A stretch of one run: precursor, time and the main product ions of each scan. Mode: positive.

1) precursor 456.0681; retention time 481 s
179.993 31
181.000 8
182.008 6
191.993 10
207.004 78
208.007 10
228.084 8
255.094 25
256.101 10
257.110 5
272.056 26
273.062 5
289.082 100
290.087 23
291.084 5
312.991 5
315.237 4

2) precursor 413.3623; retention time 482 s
189.163 45
199.153 27
203.181 57
209.135 32
213.163 31
215.184 50
227.176 30
229.194 65
230.194 27
239.179 41
247.209 46
251.178 34
257.234 37
270.191 32
317.080 56
393.347 49
411.319 48
411.363 100

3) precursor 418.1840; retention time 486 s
175.112 6
191.143 67
192.147 16
228.044 7
240.078 3
268.077 10
284.056 25
284.140 3
285.059 5
418.181 100

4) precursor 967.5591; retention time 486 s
229.098 4
241.144 4
440.273 4
468.443 7
478.251 6
491.306 4
499.348 5
509.239 5
537.235 4
539.257 4
593.461 4
611.466 6
688.420 4
745.480 4
963.598 4
965.517 7
965.623 6
967.560 100

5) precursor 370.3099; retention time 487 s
168.077 1
173.134 1
185.133 1
234.105 1
268.210 1
272.244 1
283.258 1
284.186 1
286.223 1
300.243 1
311.294 1
312.289 1
322.283 1
327.227 1
341.338 1
352.175 1
368.211 2
370.310 100

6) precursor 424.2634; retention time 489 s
189.163 5
223.111 20
224.114 6
225.129 8
251.141 100
252.146 26
265.155 4
301.157 23
302.162 5
329.191 20
330.195 10
422.378 5

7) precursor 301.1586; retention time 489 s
180.092 5
181.066 7
190.077 5
194.073 9
195.081 11
208.090 12
223.111 100
224.115 18
301.160 20

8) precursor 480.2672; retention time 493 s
244.112 12
245.118 9
246.128 4
360.171 5
362.190 4
478.251 100
480.267 99

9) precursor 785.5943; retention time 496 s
184.074 49
185.076 4
382.312 5
402.247 4
402.337 4
404.292 45
405.294 16
422.303 100
423.307 25

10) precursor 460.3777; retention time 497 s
177.128 17
187.112 26
191.073 17
205.193 17
206.148 18
224.150 17
229.192 17
241.193 29
275.266 17
308.307 20
338.306 24
343.155 22
355.220 32
380.198 21
414.375 100
415.378 32
430.367 30
442.378 28

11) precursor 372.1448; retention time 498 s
191.140 7
260.019 30
261.024 5
262.015 4
316.082 100
317.086 11
318.076 4
372.142 61

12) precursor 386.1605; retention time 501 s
183.115 10
187.150 10
197.174 8
201.161 5
204.093 6
227.103 5
244.179 7
257.228 4
260.021 100
261.021 17
261.200 4
262.016 16
268.216 5
307.295 4
329.252 5
342.279 9
384.325 24
386.159 98

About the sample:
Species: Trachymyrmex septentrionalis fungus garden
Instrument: maXis
Study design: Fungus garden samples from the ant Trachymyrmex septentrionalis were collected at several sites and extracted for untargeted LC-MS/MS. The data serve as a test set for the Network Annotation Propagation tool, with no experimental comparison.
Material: fungus garden
Extract: dichloromethane/methanol
Method: C18 reversed phase, ESI, maXis Q-TOF
Dataset: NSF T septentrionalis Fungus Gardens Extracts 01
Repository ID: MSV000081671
